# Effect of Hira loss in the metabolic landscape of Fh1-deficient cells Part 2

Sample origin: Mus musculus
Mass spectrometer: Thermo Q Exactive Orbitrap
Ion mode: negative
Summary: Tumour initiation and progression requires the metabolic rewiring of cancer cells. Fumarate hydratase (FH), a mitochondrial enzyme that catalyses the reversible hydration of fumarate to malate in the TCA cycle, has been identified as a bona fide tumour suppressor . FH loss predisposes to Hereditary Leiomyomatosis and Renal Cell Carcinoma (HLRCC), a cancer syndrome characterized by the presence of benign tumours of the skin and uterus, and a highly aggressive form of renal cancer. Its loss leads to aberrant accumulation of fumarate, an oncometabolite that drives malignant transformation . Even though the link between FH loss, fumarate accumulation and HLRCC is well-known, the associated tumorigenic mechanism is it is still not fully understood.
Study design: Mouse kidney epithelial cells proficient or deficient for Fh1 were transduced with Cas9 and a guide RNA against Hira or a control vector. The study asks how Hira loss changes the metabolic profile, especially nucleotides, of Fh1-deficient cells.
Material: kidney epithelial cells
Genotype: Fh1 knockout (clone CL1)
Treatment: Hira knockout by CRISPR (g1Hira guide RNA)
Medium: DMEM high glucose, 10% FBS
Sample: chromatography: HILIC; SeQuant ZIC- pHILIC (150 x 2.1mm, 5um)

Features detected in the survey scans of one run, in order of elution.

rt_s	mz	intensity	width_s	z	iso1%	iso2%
80	524.300	2.7e5	9	-	-	-
80	283.111	2.7e5	6	-	-	-
80	291.197	2.7e5	15	-	-	-
80	231.175	2.5e5	9	-	-	-
80	415.344	2.4e5	14	-	-	-
80	238.072	2.1e5	7	-	-	-
80	736.532	1.5e5	17	-	-	-
80	343.322	1.4e5	17	-	-	-
81	315.291	1.1e6	16	1	21	-
81	236.106	1.0e6	7	-	-	-
81	221.155	9.6e5	11	-	-	-
81	258.153	8.4e5	9	-	-	-
81	239.060	8.3e5	16	-	-	-
81	665.384	7.8e5	7	1	39	-
81	621.306	6.9e5	14	1	36	-
81	291.160	5.2e5	9	-	-	-
81	279.160	4.5e5	9	-	-	-
81	249.078	4.0e5	10	-	-	-
81	313.239	3.7e5	11	-	-	-
81	661.401	3.6e5	10	-	-	-
81	497.168	3.6e5	10	-	-	-
81	449.136	2.6e5	11	-	-	-
81	255.251	2.4e5	12	-	-	-
81	402.135	2.4e5	15	-	-	-
81	207.088	2.4e5	12	-	-	-
81	721.436	2.3e5	10	-	-	-
81	295.155	2.1e5	10	-	-	-
81	379.156	2.0e5	7	-	-	-
81	225.186	1.8e5	16	-	-	-
81	509.289	1.6e5	15	-	-	-
81	465.288	1.6e5	16	-	-	-
81	283.192	1.4e5	5	-	-	-
81	395.029	1.2e5	10	-	-	-
82	365.140	7.9e5	11	1	27	-
82	85.030	5.9e5	59	-	-	-
82	349.145	4.8e5	9	-	-	-
82	689.429	4.8e5	9	1	52	-
82	619.289	4.6e5	12	1	41	-
82	325.167	3.9e5	10	-	-	-
82	230.122	3.8e5	8	-	-	-
82	707.421	3.8e5	11	-	-	-
82	213.186	3.6e5	11	-	-	-
82	98.813	3.3e5	14	-	-	-
82	640.390	3.3e5	9	1	49	-
82	241.145	3.2e5	19	-	-	-
82	207.139	2.8e5	11	-	-	-
82	223.028	2.6e5	16	-	-	-
82	295.134	2.1e5	8	-	-	-
82	467.279	2.0e5	11	-	-	-
82	287.223	1.9e5	10	-	-	-
82	257.140	1.7e5	15	-	-	-
82	425.219	1.6e5	9	-	-	-
82	313.275	1.5e5	9	-	-	-
84	241.072	1.2e6	11	2	24	-
84	353.049	1.2e6	9	1	21	-
84	411.240	9.8e5	14	1	25	-
84	135.066	9.2e5	14	-	-	-
84	599.321	8.4e5	15	1	31	-
84	269.140	6.8e5	10	-	-	-
84	409.224	4.5e5	14	1	28	-
84	427.235	4.2e5	12	-	-	-
84	255.088	4.2e5	13	-	-	-
84	357.150	4.0e5	13	-	-	-
84	522.284	4.0e5	11	-	-	-
84	223.134	3.6e5	16	-	-	-
84	372.161	2.5e5	16	-	-	-
84	342.310	2.1e5	11	-	-	-
84	359.166	2.0e5	14	-	-	-
84	195.139	1.9e5	8	-	-	-
84	247.072	1.8e5	9	-	-	-
84	281.176	1.6e5	9	-	-	-
84	298.072	1.5e5	5	-	-	-
84	476.278	1.5e5	10	-	-	-
84	183.139	1.2e5	14	-	-	-
85	524.279	9.3e5	14	1	30	-
85	478.295	7.8e5	12	1	29	-
85	216.106	7.0e5	8	-	-	-
85	597.306	6.2e5	12	1	42	-
85	211.134	4.7e5	11	-	-	-
85	235.134	3.4e5	12	-	-	-
85	234.065	2.8e5	8	-	-	-
85	209.155	2.8e5	9	-	-	-
85	571.290	2.5e5	12	-	-	-
85	735.531	2.5e5	19	-	-	-
85	213.150	2.4e5	9	-	-	-
85	351.218	2.0e5	14	-	-	-
85	762.504	1.7e5	9	-	-	-
85	169.123	1.7e5	16	-	-	-
85	261.135	1.5e5	5	-	-	-
85	307.167	1.5e5	9	-	-	-
85	255.124	1.4e5	16	-	-	-
85	630.342	1.4e5	9	-	-	-
85	465.319	1.4e5	15	-	-	-
85	417.226	1.3e5	9	-	-	-
86	584.358	8.0e5	12	1	33	-
86	438.300	6.5e5	11	1	27	-
86	498.263	4.7e5	11	-	-	-
86	462.299	4.4e5	14	-	-	-
86	480.310	4.1e5	12	1	36	-
86	502.296	3.6e5	12	-	-	-
